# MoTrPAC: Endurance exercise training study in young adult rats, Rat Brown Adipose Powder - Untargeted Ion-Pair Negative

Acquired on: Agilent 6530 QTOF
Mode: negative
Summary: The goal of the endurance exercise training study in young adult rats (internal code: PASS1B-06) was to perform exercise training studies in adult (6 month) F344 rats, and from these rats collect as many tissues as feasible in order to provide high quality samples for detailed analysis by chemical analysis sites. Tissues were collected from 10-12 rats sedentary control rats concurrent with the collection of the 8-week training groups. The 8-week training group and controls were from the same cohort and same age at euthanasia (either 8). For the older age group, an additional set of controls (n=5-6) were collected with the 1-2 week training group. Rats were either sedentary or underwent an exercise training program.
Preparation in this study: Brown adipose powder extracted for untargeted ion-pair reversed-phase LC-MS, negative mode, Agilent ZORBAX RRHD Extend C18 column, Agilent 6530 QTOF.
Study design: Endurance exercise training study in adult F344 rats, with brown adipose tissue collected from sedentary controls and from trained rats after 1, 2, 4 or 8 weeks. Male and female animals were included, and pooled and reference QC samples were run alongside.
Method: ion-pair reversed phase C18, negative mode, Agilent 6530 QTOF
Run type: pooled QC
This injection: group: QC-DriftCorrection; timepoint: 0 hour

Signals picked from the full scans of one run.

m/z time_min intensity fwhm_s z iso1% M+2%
698.927 0.13 2.2e3 10 - - -
132.924 0.32 2.5e3 9 - - -
99.927 0.32 2.4e3 9 - - -
656.949 0.32 2.3e3 18 - - -
119.036 0.33 3.1e3 9 - - -
100.934 0.33 2.8e3 16 - - -
616.927 0.52 3.4e3 38 - - -
210.923 0.55 2.1e3 9 - - -
552.888 0.77 3.6e3 35 - - -
117.929 0.87 2.6e3 27 - - -
1051.945 0.95 1.0e4 5 - - -
955.972 0.95 1.0e4 4 - - -
1155.978 0.95 5.3e3 10 - - -
658.936 0.95 2.1e3 16 - - -
216.854 0.97 6.7e3 23 - - -
847.992 1.03 3.7e3 5 - - -
1120.952 1.05 3.4e3 5 - - -
1130.956 1.08 4.4e3 7 1 84 -
798.942 1.10 1.0e4 5 - - -
993.912 1.10 7.6e3 4 - - -
1157.925 1.10 7.1e3 7 - - -
1060.940 1.10 6.7e3 5 - - -
1076.921 1.10 6.5e3 6 - - -
158.997 1.10 6.3e3 5 - - -
1098.948 1.10 6.2e3 5 - - -
1141.953 1.10 5.6e3 6 - - -
1196.925 1.10 5.6e3 7 - - -
1171.946 1.10 5.6e3 8 - - -
1089.944 1.10 5.3e3 7 - - -
1082.975 1.10 4.4e3 5 - - -
999.968 1.10 4.2e3 4 - - -
1148.957 1.10 4.1e3 5 - - -
1179.945 1.10 4.1e3 6 - - -
1189.969 1.12 5.1e3 4 - - -
1164.961 1.12 4.1e3 7 - - -
1162.964 1.12 3.9e3 6 - - -
168.079 1.15 4.1e3 4 - - -
234.976 1.18 6.3e3 3 - - -
116.929 1.20 6.5e3 4 - - -
268.104 1.22 4.4e3 4 - - -
284.099 1.22 4.1e3 3 - - -
325.125 1.23 1.0e4 6 - - -
286.979 1.23 4.0e3 6 - - -
471.151 1.23 3.9e3 5 - - -
763.226 1.25 8.1e3 4 - - -
1000.229 1.25 5.7e3 3 - - -
875.214 1.25 4.9e3 3 - - -
721.179 1.25 3.9e3 4 - - -
459.142 1.25 2.5e3 5 - - -
419.183 1.25 2.2e3 4 - - -
714.108 1.27 9.0e3 4 - - -
1187.639 1.27 7.2e3 3 1 56 -
1125.245 1.27 5.3e3 4 - - -
1186.639 1.27 5.0e3 4 - - -
503.046 1.27 4.1e3 4 - - -
521.033 1.27 3.8e3 5 - - -
771.061 1.27 3.1e3 4 - - -
223.933 1.27 2.2e3 6 - - -
616.131 1.28 1.1e4 4 - - -
304.071 1.28 5.5e3 7 - - -
299.104 1.28 4.7e3 4 - - -
339.063 1.30 4.4e3 7 - - -
595.148 1.30 4.2e3 4 - - -
666.213 1.30 3.1e3 4 - - -
791.225 1.30 2.3e3 4 - - -
466.124 1.32 1.0e4 5 1 15 -
905.382 1.32 1.0e4 3 - - -
642.231 1.32 9.7e3 3 - - -
768.258 1.32 9.5e3 4 - - -
643.246 1.32 9.0e3 4 - - -
118.051 1.32 7.8e3 7 - - -
174.089 1.32 6.0e3 4 - - -
355.002 1.32 2.7e3 4 - - -
1045.010 1.33 7.2e3 5 - - -
396.121 1.33 6.1e3 5 - - -
277.060 1.33 4.6e3 6 - - -
426.130 1.33 4.5e3 5 - - -
454.139 1.33 3.7e3 5 - - -
131.082 1.33 3.6e3 6 - - -
298.114 1.33 3.5e3 6 - - -
334.080 1.33 3.0e3 5 - - -
669.206 1.33 2.3e3 4 - - -
283.114 1.35 8.5e3 5 - - -
472.178 1.35 4.4e3 5 - - -
430.149 1.35 3.2e3 4 - - -
582.183 1.38 5.2e3 4 - - -
542.215 1.38 5.1e3 4 - - -
114.057 1.38 4.0e3 5 - - -
271.106 1.38 3.8e3 8 - - -
139.985 1.38 3.5e3 6 - - -
59.015 1.40 6.8e3 17 - - -
280.140 1.40 3.9e3 4 - - -
307.074 1.40 3.5e3 9 - - -
735.233 1.40 2.4e3 4 - - -
368.159 1.40 2.1e3 4 - - -
293.063 1.40 2.1e3 8 - - -
299.138 1.42 7.0e3 11 1 19 -
168.044 1.42 6.8e3 15 - - -
552.169 1.42 5.9e3 4 - - -
243.063 1.42 5.0e3 5 - - -
383.101 1.42 3.3e3 4 - - -
506.143 1.42 2.8e3 5 - - -
103.041 1.42 2.8e3 5 - - -
99.010 1.42 2.6e3 11 - - -
214.182 1.42 2.5e3 8 - - -
96.970 1.42 2.4e3 9 - - -
281.127 1.42 2.3e3 4 - - -
464.098 1.43 7.0e3 7 - - -
173.010 1.43 6.2e3 11 - - -
331.119 1.43 4.7e3 8 - - -
349.092 1.43 4.6e3 8 - - -
121.089 1.43 4.5e3 7 - - -
112.988 1.43 3.5e3 9 - - -
142.999 1.43 3.4e3 11 - - -
431.094 1.43 3.4e3 8 - - -
129.020 1.43 3.3e3 12 - - -
320.075 1.43 3.2e3 18 - - -
647.163 1.43 2.8e3 14 - - -
211.001 1.43 2.6e3 6 - - -
810.162 1.43 2.3e3 5 - - -
643.071 1.43 2.2e3 10 - - -
279.073 1.45 9.6e3 10 1 21 -
296.136 1.45 5.8e3 8 - - -
239.115 1.45 4.4e3 12 - - -
412.118 1.45 3.1e3 5 - - -
418.134 1.45 2.9e3 8 - - -
232.013 1.45 2.8e3 10 - - -
226.084 1.45 2.5e3 6 - - -
289.069 1.45 2.2e3 9 - - -
388.177 1.45 2.2e3 5 - - -
442.075 1.45 2.1e3 11 - - -
198.075 1.47 6.0e3 12 - - -
292.034 1.47 4.6e3 11 - - -
413.129 1.47 2.7e3 15 - - -
343.163 1.47 2.6e3 5 - - -
274.061 1.48 7.9e3 10 - - -
314.028 1.48 4.0e3 15 - - -
356.064 1.48 3.7e3 9 - - -
361.077 1.48 2.4e3 10 - - -
413.123 1.48 2.4e3 7 - - -
436.059 1.48 2.3e3 11 - - -
287.009 1.50 2.3e3 17 - - -
456.040 1.50 2.2e3 12 - - -
355.059 1.51 3.1e3 12 - - -
374.037 1.53 3.0e3 11 - - -
669.144 1.55 2.1e3 14 - - -
627.098 1.58 3.4e3 17 - - -
318.984 1.58 2.7e3 20 - - -
255.233 1.58 2.1e3 22 - - -
486.079 1.60 3.0e3 16 - - -
281.031 1.61 8.1e3 8 - - -
605.116 1.61 4.4e3 8 - - -
222.015 1.63 4.0e3 16 - - -
379.000 1.63 2.9e3 11 1 38 -
239.937 1.63 2.8e3 9 - - -
466.014 1.63 2.7e3 17 - - -
768.115 1.63 2.5e3 16 - - -
303.013 1.65 9.9e3 18 1 18 -
444.032 1.65 5.1e3 9 - - -
383.097 1.65 3.4e3 6 1 23 -
460.002 1.65 2.7e3 12 - - -
255.953 1.65 2.4e3 19 - - -
319.983 1.66 4.3e3 15 - - -
337.956 1.66 2.7e3 14 - - -
477.972 1.66 2.6e3 12 - - -
298.002 1.68 2.7e3 20 - - -
401.986 1.73 3.0e3 11 - - -
483.990 1.76 2.5e3 14 - - -
324.006 1.78 6.1e3 9 1 20 64
311.046 1.78 3.5e3 9 - - -
263.986 1.78 2.9e3 9 - - -
406.009 1.80 6.5e3 9 1 21 41
413.036 1.80 3.8e3 6 - - -
563.997 1.80 3.3e3 10 - - -
312.050 1.80 2.9e3 8 - - -
570.015 1.80 2.6e3 10 - - -
491.016 1.80 2.6e3 7 - - -
394.053 1.80 2.6e3 11 - - -
577.041 1.80 2.2e3 7 - - -
211.001 1.80 2.2e3 16 - - -
415.034 1.80 2.1e3 10 - - -
476.058 1.80 2.1e3 9 - - -
558.062 1.80 2.1e3 7 - - -
497.038 1.80 2.1e3 7 - - -
319.077 1.81 7.8e3 7 - - -
488.012 1.81 6.0e3 9 1 27 43
477.066 1.81 5.2e3 7 - - -
395.063 1.81 5.1e3 7 - - -
233.022 1.81 4.5e3 8 - - -
481.994 1.81 4.1e3 10 - - -
559.070 1.81 3.5e3 7 - - -
495.040 1.81 3.4e3 7 - - -
552.044 1.81 2.4e3 11 - - -
208.985 1.81 2.3e3 45 - - -
295.040 1.81 2.2e3 8 - - -
230.047 1.83 1.0e4 9 - - -
375.135 1.83 8.8e3 7 1 17 -
388.036 1.83 8.1e3 10 1 18 -
328.108 1.83 5.1e3 8 - - -
470.039 1.83 4.4e3 11 - - -
